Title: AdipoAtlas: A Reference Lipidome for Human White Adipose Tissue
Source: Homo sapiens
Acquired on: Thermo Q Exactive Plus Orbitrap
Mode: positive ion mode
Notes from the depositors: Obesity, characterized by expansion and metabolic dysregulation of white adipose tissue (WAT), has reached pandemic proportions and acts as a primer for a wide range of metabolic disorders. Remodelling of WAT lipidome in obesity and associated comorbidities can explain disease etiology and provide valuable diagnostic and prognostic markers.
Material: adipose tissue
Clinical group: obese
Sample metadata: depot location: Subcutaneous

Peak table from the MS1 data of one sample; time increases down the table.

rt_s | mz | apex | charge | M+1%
364 | 900.967 | 9.0e5 | - | -
364 | 764.023 | 8.0e5 | - | -
364 | 837.002 | 8.0e5 | - | -
364 | 790.491 | 7.2e5 | - | -
364 | 457.233 | 6.5e5 | - | -
364 | 187.002 | 6.4e5 | - | -
364 | 885.524 | 5.8e5 | - | -
364 | 667.988 | 5.7e5 | - | -
364 | 582.994 | 3.8e6 | - | -
364 | 336.985 | 3.8e6 | - | -
364 | 1048.528 | 3.2e6 | 1 | 18
364 | 803.020 | 2.1e6 | - | -
364 | 1049.029 | 1.9e6 | - | -
364 | 967.026 | 1.8e6 | - | -
364 | 790.460 | 1.7e6 | 2 | 66
364 | 269.010 | 1.6e6 | - | -
364 | 228.022 | 1.2e6 | - | -
364 | 829.003 | 1.1e6 | - | -
364 | 708.488 | 1.1e6 | 2 | 47
364 | 846.026 | 9.4e5 | - | -
364 | 913.496 | 7.6e5 | - | -
364 | 993.009 | 7.5e5 | - | -
364 | 918.014 | 6.2e5 | - | -
364 | 600.018 | 5.9e5 | - | -
365 | 954.498 | 6.0e5 | - | -
365 | 1130.030 | 3.9e6 | 1 | 25
365 | 816.588 | 3.4e6 | - | -
365 | 664.997 | 2.4e6 | 1 | 19
365 | 897.577 | 2.1e6 | - | -
365 | 898.589 | 2.0e6 | 1 | 52
365 | 747.000 | 1.6e6 | - | -
365 | 836.011 | 1.1e6 | - | -
365 | 718.978 | 8.1e5 | 2 | 107
365 | 795.009 | 7.6e5 | - | -
366 | 418.988 | 3.8e6 | - | -
366 | 500.991 | 3.8e6 | - | -
366 | 966.525 | 3.6e6 | - | -
366 | 707.987 | 3.4e6 | - | -
366 | 1007.526 | 3.3e6 | 1 | 18
366 | 748.989 | 2.8e6 | 1 | 20
366 | 1089.530 | 2.3e6 | 2 | 159
366 | 508.990 | 2.3e6 | 1 | 20
366 | 1130.531 | 2.2e6 | - | -
366 | 830.992 | 2.2e6 | 2 | 66
366 | 1171.533 | 1.8e6 | 2 | 97
366 | 677.977 | 1.5e6 | - | -
366 | 554.972 | 1.3e6 | - | -
366 | 417.072 | 1.3e6 | - | -
366 | 672.996 | 1.1e6 | - | -
366 | 911.006 | 1.0e6 | - | -
366 | 1035.999 | 9.4e5 | - | -
366 | 754.999 | 9.1e5 | - | -
366 | 479.246 | 8.9e5 | - | -
366 | 754.008 | 8.9e5 | - | -
366 | 749.490 | 8.8e5 | 2 | 63
366 | 818.964 | 8.5e5 | - | -
366 | 663.081 | 8.3e5 | - | -
366 | 283.014 | 8.1e5 | - | -
366 | 596.476 | 8.1e5 | - | -
366 | 581.077 | 7.6e5 | - | -
366 | 1077.503 | 6.8e5 | - | -
366 | 556.009 | 6.8e5 | - | -
366 | 818.593 | 6.1e5 | - | -
366 | 1062.027 | 5.5e5 | - | -
366 | 803.521 | 5.4e5 | - | -
366 | 745.084 | 4.9e5 | - | -
366 | 447.020 | 4.9e5 | - | -
366 | 666.986 | 3.5e6 | - | -
366 | 543.982 | 3.2e6 | 2 | 60
366 | 679.514 | 3.1e6 | - | -
366 | 187.000 | 2.6e6 | - | -
366 | 318.074 | 2.6e6 | - | -
366 | 789.990 | 2.5e6 | 1 | 29
366 | 186.991 | 2.0e6 | - | -
366 | 636.975 | 1.9e6 | 2 | 48
366 | 335.069 | 1.8e6 | - | -
366 | 277.098 | 9.6e5 | - | -
366 | 1116.363 | 9.4e5 | - | -
366 | 872.495 | 9.0e5 | - | -
366 | 436.011 | 8.6e5 | - | -
366 | 220.167 | 7.2e5 | - | -
366 | 678.478 | 5.4e5 | - | -
366 | 800.981 | 5.3e5 | - | -
366 | 787.792 | 5.3e5 | - | -
366 | 187.003 | 5.2e5 | - | -
367 | 231.084 | 2.8e6 | - | -
368 | 163.098 | 3.7e6 | - | -
368 | 161.082 | 2.2e6 | - | -
368 | 179.093 | 2.1e6 | - | -
368 | 165.077 | 1.6e6 | - | -
368 | 175.098 | 1.0e6 | - | -
368 | 202.109 | 8.9e5 | - | -
368 | 177.113 | 5.4e5 | - | -
369 | 152.082 | 6.9e5 | - | -
369 | 158.027 | 3.4e6 | - | -
370 | 896.574 | 3.9e6 | - | -
370 | 817.590 | 2.2e6 | - | -
370 | 351.013 | 2.0e6 | - | -
370 | 590.993 | 1.7e6 | - | -
370 | 856.582 | 1.7e6 | 1 | 63
370 | 186.992 | 1.7e6 | - | -
370 | 894.558 | 1.6e6 | 1 | 58
370 | 432.989 | 1.4e6 | - | -
370 | 802.571 | 1.4e6 | 1 | 43
370 | 871.993 | 1.3e6 | - | -
370 | 938.584 | 1.3e6 | 1 | 42
370 | 677.977 | 1.3e6 | - | -
370 | 672.996 | 1.3e6 | - | -
370 | 793.592 | 1.2e6 | - | -
370 | 350.992 | 1.1e6 | - | -
370 | 790.460 | 1.0e6 | 2 | 68
370 | 432.992 | 9.7e5 | - | -
370 | 967.026 | 9.2e5 | - | -
370 | 978.576 | 9.0e5 | - | -
370 | 444.960 | 7.9e5 | - | -
370 | 269.014 | 7.3e5 | - | -
370 | 432.983 | 6.9e5 | - | -
370 | 854.566 | 6.4e5 | - | -
370 | 759.979 | 6.3e5 | - | -
370 | 472.256 | 6.2e5 | - | -
370 | 255.986 | 5.2e5 | - | -
370 | 543.982 | 2.4e6 | - | -
370 | 667.487 | 1.2e6 | - | -
370 | 708.488 | 9.6e5 | - | -
370 | 818.964 | 9.4e5 | - | -
370 | 244.954 | 8.9e5 | - | -
370 | 856.788 | 7.4e5 | - | -
370 | 435.979 | 6.7e5 | - | -
370 | 1064.973 | 5.7e5 | - | -
370 | 468.971 | 5.7e5 | - | -
370 | 501.761 | 5.7e5 | - | -
370 | 815.787 | 5.4e5 | 2 | 69
370 | 1077.001 | 5.0e5 | - | -
370 | 234.056 | 4.9e5 | - | -
371 | 277.098 | 6.8e5 | - | -
371 | 241.975 | 1.4e6 | - | -
371 | 177.077 | 5.2e5 | - | -
371 | 173.082 | 5.1e5 | - | -
372 | 1116.568 | 1.2e6 | 1 | 61
372 | 733.784 | 4.9e5 | - | -
372 | 1034.565 | 1.6e6 | 1 | 62
373 | 161.082 | 9.4e5 | - | -
374 | 284.972 | 2.5e6 | - | -
374 | 366.975 | 1.5e6 | - | -
374 | 448.978 | 1.4e6 | - | -
374 | 530.981 | 8.5e5 | - | -
374 | 764.558 | 3.3e6 | 1 | 56
374 | 912.569 | 2.9e6 | 1 | 43
374 | 952.562 | 2.9e6 | 1 | 50
374 | 996.588 | 1.7e6 | 1 | 55
374 | 868.543 | 1.2e6 | 1 | 73
374 | 1078.591 | 9.8e5 | 1 | 65
374 | 858.598 | 9.7e5 | - | -
374 | 994.572 | 9.6e5 | 1 | 69
374 | 271.973 | 7.6e5 | - | -
374 | 228.983 | 6.1e5 | - | -
374 | 974.574 | 6.0e5 | - | -
374 | 933.572 | 5.6e5 | 2 | 103
374 | 1076.574 | 5.3e5 | - | -
374 | 1160.594 | 4.9e5 | 1 | 71
374 | 632.793 | 4.9e5 | - | -
375 | 262.981 | 3.7e6 | - | -
375 | 910.554 | 1.9e6 | 1 | 71
375 | 280.954 | 1.4e6 | - | -
375 | 362.957 | 1.1e6 | - | -
375 | 190.109 | 6.2e5 | - | -
375 | 241.975 | 5.6e5 | - | -
375 | 809.561 | 5.6e5 | 2 | 131
375 | 992.556 | 5.3e5 | 1 | 65
375 | 282.949 | 5.0e5 | - | -
375 | 198.185 | 3.0e6 | - | -
375 | 161.082 | 1.5e6 | - | -
375 | 151.098 | 1.3e6 | - | -
375 | 833.083 | 7.2e5 | - | -
375 | 836.616 | 6.6e5 | - | -
375 | 175.095 | 6.6e5 | - | -
375 | 509.312 | 5.3e5 | 2 | 66
375 | 247.004 | 5.0e5 | - | -
375 | 156.077 | 4.9e5 | - | -
376 | 831.068 | 5.1e5 | - | -
377 | 158.027 | 3.3e6 | - | -
378 | 198.989 | 5.9e5 | - | -
378 | 796.584 | 5.7e5 | - | -
378 | 968.556 | 1.2e6 | 1 | 52
378 | 816.551 | 5.0e5 | 2 | 111
378 | 873.578 | 4.8e5 | - | -
378 | 874.590 | 4.8e5 | 1 | 43
379 | 818.565 | 1.5e6 | 2 | 80
379 | 785.577 | 1.2e6 | - | -
379 | 818.604 | 7.8e5 | 1 | 62
379 | 410.761 | 6.3e5 | 2 | 38
379 | 1050.559 | 5.6e5 | 1 | 52
380 | 792.589 | 3.9e6 | 1 | 55
380 | 180.978 | 2.7e6 | - | -
380 | 157.975 | 2.2e6 | - | -
380 | 805.052 | 1.8e6 | 1 | 26
380 | 159.970 | 8.7e5 | - | -
380 | 211.012 | 6.6e5 | - | -
380 | 797.561 | 6.4e5 | 2 | 105
380 | 884.538 | 5.6e5 | - | -
380 | 773.625 | 5.5e5 | 1 | 29
380 | 175.985 | 5.0e5 | - | -
381 | 152.082 | 8.0e5 | - | -
381 | 834.598 | 3.6e6 | 1 | 52
381 | 802.535 | 3.5e6 | 1 | 53
381 | 820.524 | 2.7e6 | 1 | 47
381 | 772.623 | 1.0e6 | - | -
381 | 778.571 | 7.9e5 | 1 | 42
381 | 474.291 | 7.2e5 | - | -
382 | 366.975 | 2.7e6 | - | -
382 | 181.028 | 2.4e6 | - | -
382 | 448.978 | 1.7e6 | 1 | 15
382 | 222.005 | 1.6e6 | - | -
382 | 530.981 | 9.0e5 | - | -
382 | 199.999 | 5.5e5 | - | -
383 | 151.098 | 1.6e6 | 1 | 8
383 | 153.113 | 1.5e6 | 1 | 8
383 | 846.558 | 1.5e6 | 1 | 42
383 | 796.621 | 1.3e6 | 1 | 64
383 | 756.589 | 1.2e6 | 1 | 49
383 | 496.304 | 1.0e6 | 2 | 46
383 | 848.574 | 8.3e5 | 1 | 52
383 | 192.124 | 6.4e5 | - | -
383 | 785.505 | 5.9e5 | 2 | 93
383 | 167.129 | 5.6e5 | - | -
383 | 820.580 | 5.1e5 | 1 | 60
383 | 814.631 | 8.5e5 | 1 | 61
383 | 807.067 | 7.7e5 | - | -
383 | 158.012 | 6.4e5 | - | -
383 | 758.606 | 5.3e5 | 1 | 36
384 | 824.556 | 3.6e6 | 1 | 50
384 | 780.530 | 2.9e6 | 1 | 47
384 | 822.540 | 2.5e6 | 1 | 48
384 | 890.585 | 1.8e6 | 1 | 51
384 | 740.558 | 1.8e6 | 1 | 48
384 | 888.569 | 1.2e6 | 1 | 50
384 | 153.113 | 1.2e6 | - | -
384 | 782.547 | 8.0e5 | 1 | 56
384 | 809.083 | 7.7e5 | 1 | 50
384 | 808.076 | 6.9e5 | - | -
384 | 762.540 | 6.4e5 | 1 | 51
384 | 286.970 | 6.2e5 | - | -
384 | 738.541 | 5.6e5 | 1 | 46
384 | 382.949 | 5.3e5 | - | -
384 | 252.045 | 4.9e5 | - | -
384 | 285.975 | 4.8e5 | - | -
384 | 798.599 | 4.8e5 | 1 | 64
385 | 218.943 | 1.7e6 | - | -
385 | 300.946 | 1.6e6 | - | -
385 | 165.051 | 8.2e5 | - | -
385 | 826.573 | 7.8e5 | 1 | 56
386 | 212.074 | 2.7e6 | - | -
386 | 161.082 | 1.7e6 | 1 | 9
386 | 165.077 | 1.6e6 | 1 | 8
386 | 179.093 | 1.3e6 | - | -
386 | 152.082 | 8.3e5 | - | -
386 | 223.063 | 6.1e5 | - | -
386 | 202.109 | 6.0e5 | 1 | 12
386 | 156.077 | 4.9e5 | - | -
387 | 151.098 | 7.7e5 | - | -
388 | 768.589 | 3.9e6 | 1 | 50
388 | 268.998 | 3.2e6 | 1 | 6
388 | 824.555 | 2.3e6 | 1 | 47
388 | 202.969 | 1.2e6 | - | -
388 | 180.978 | 1.1e6 | - | -
388 | 158.012 | 6.2e5 | - | -
389 | 157.975 | 2.7e6 | - | -
389 | 717.561 | 2.6e6 | - | -
389 | 151.098 | 1.5e6 | - | -
389 | 284.972 | 1.5e6 | - | -
389 | 795.572 | 1.5e6 | 2 | 58
389 | 794.565 | 1.4e6 | 2 | 49
389 | 822.539 | 1.2e6 | 1 | 51
389 | 184.073 | 1.2e6 | - | -
389 | 738.540 | 1.1e6 | 1 | 54
389 | 496.805 | 9.5e5 | - | -
389 | 890.584 | 9.0e5 | 1 | 56
389 | 794.604 | 8.5e5 | 1 | 50
389 | 165.051 | 8.4e5 | - | -
389 | 826.572 | 7.9e5 | 1 | 45
389 | 222.005 | 7.2e5 | - | -
389 | 412.777 | 7.2e5 | 2 | 40
389 | 796.620 | 6.6e5 | 1 | 40
389 | 351.001 | 6.6e5 | - | -
389 | 262.981 | 6.3e5 | - | -
389 | 474.290 | 6.0e5 | 2 | 44
389 | 785.084 | 5.6e5 | - | -
389 | 199.999 | 5.3e5 | - | -
390 | 792.587 | 9.2e5 | - | -
390 | 798.540 | 3.6e6 | 1 | 49
390 | 796.524 | 3.4e6 | 1 | 50
390 | 772.584 | 2.3e6 | 1 | 50
390 | 181.028 | 2.0e6 | - | -
390 | 774.601 | 1.6e6 | - | -
390 | 864.569 | 1.1e6 | - | -
391 | 740.556 | 2.4e6 | 1 | 44
391 | 157.975 | 2.7e6 | - | -
391 | 200.996 | 2.3e6 | - | -
391 | 151.098 | 1.6e6 | - | -
391 | 782.059 | 1.5e6 | 1 | 73
391 | 496.303 | 1.2e6 | - | -
391 | 720.580 | 1.1e6 | 1 | 22
391 | 159.970 | 1.1e6 | - | -
391 | 398.761 | 1.1e6 | 2 | 47
391 | 399.769 | 9.6e5 | 2 | 52
391 | 771.068 | 9.6e5 | 2 | 113
391 | 167.129 | 5.7e5 | - | -
391 | 1161.344 | 4.8e5 | 1 | 75
392 | 781.051 | 6.6e5 | - | -
392 | 770.061 | 5.0e5 | - | -
393 | 784.570 | 1.6e6 | - | -
393 | 773.624 | 1.3e6 | - | -
393 | 779.079 | 1.0e6 | 2 | 83
393 | 778.072 | 7.3e5 | - | -
393 | 1161.848 | 5.2e5 | - | -
393 | 793.590 | 5.0e5 | - | -
394 | 768.088 | 6.1e5 | - | -
394 | 767.081 | 6.1e5 | - | -
394 | 772.621 | 2.7e6 | - | -
394 | 744.553 | 2.1e6 | 1 | 47
394 | 184.073 | 1.6e6 | - | -
394 | 778.534 | 1.5e6 | 1 | 52
394 | 770.568 | 1.2e6 | - | -
394 | 704.558 | 8.1e5 | 1 | 55
394 | 774.637 | 6.8e5 | 1 | 52
394 | 489.314 | 6.8e5 | 2 | 42
394 | 544.357 | 6.3e5 | - | -
394 | 778.573 | 5.7e5 | - | -
394 | 767.542 | 4.8e5 | 2 | 136
395 | 158.027 | 3.3e6 | - | -
395 | 791.568 | 2.9e6 | 1 | 44
395 | 766.571 | 2.8e6 | 1 | 51
395 | 768.551 | 2.3e6 | 1 | 34
395 | 770.508 | 2.1e6 | 1 | 39
395 | 748.586 | 1.8e6 | 1 | 55
395 | 862.553 | 1.7e6 | 1 | 51
395 | 857.597 | 1.3e6 | 1 | 33
395 | 763.604 | 1.3e6 | 1 | 47
395 | 836.537 | 1.2e6 | 1 | 42
395 | 774.587 | 1.1e6 | - | -
395 | 752.519 | 1.0e6 | 1 | 49
395 | 865.572 | 9.9e5 | - | -
395 | 772.525 | 9.8e5 | 1 | 52
395 | 712.524 | 9.4e5 | 1 | 45
395 | 807.518 | 6.5e5 | 2 | 76
395 | 763.491 | 6.4e5 | 2 | 89
395 | 769.051 | 6.1e5 | 2 | 129
395 | 838.554 | 6.1e5 | - | -
396 | 385.754 | 6.4e5 | 2 | 39
396 | 216.085 | 2.4e6 | - | -
398 | 184.073 | 8.1e5 | - | -
399 | 718.574 | 3.8e6 | 1 | 43
399 | 718.538 | 1.0e6 | 1 | 43
399 | 807.517 | 8.3e5 | 2 | 87
399 | 354.311 | 7.3e5 | - | -
399 | 762.600 | 6.7e5 | - | -
399 | 728.519 | 3.4e6 | 1 | 45
399 | 704.522 | 2.6e6 | 1 | 46
399 | 742.572 | 1.6e6 | 1 | 48
399 | 151.098 | 1.4e6 | - | -
399 | 742.535 | 8.8e5 | 1 | 48
399 | 772.524 | 7.8e5 | 1 | 40
399 | 740.556 | 7.2e5 | - | -
399 | 722.596 | 5.4e5 | - | -
400 | 518.818 | 1.2e6 | 2 | 35
400 | 496.805 | 6.9e5 | - | -
400 | 763.491 | 5.9e5 | - | -
401 | 531.324 | 7.7e5 | 2 | 49
401 | 161.082 | 2.7e6 | 1 | 7
401 | 175.098 | 1.2e6 | - | -
401 | 223.064 | 6.2e5 | - | -
401 | 173.082 | 5.7e5 | - | -
401 | 200.093 | 5.5e5 | - | -
401 | 189.113 | 4.9e5 | - | -
401 | 159.066 | 4.8e5 | - | -
402 | 268.998 | 3.3e6 | 1 | 6
402 | 518.317 | 2.4e6 | - | -
402 | 291.084 | 1.6e6 | 1 | 9
402 | 262.981 | 1.3e6 | - | -
402 | 222.005 | 1.2e6 | - | -
402 | 313.066 | 1.1e6 | - | -
402 | 291.075 | 7.8e5 | - | -
402 | 280.954 | 7.7e5 | - | -
402 | 379.095 | 6.0e5 | - | -
402 | 200.004 | 6.0e5 | - | -
402 | 430.228 | 4.9e5 | - | -
405 | 157.975 | 3.9e6 | - | -
405 | 268.998 | 3.8e6 | - | -
405 | 753.613 | 3.4e6 | 1 | 44
405 | 720.590 | 2.4e6 | 1 | 43
405 | 782.567 | 1.7e6 | 1 | 45
405 | 313.066 | 1.6e6 | 1 | 11
405 | 298.186 | 1.5e6 | 1 | 15
405 | 756.552 | 1.4e6 | 1 | 47
405 | 291.084 | 1.3e6 | - | -
405 | 692.558 | 1.2e6 | 1 | 47
405 | 728.519 | 1.1e6 | 1 | 38
405 | 780.551 | 1.1e6 | 1 | 45
405 | 164.921 | 1.0e6 | - | -
405 | 175.985 | 1.0e6 | - | -
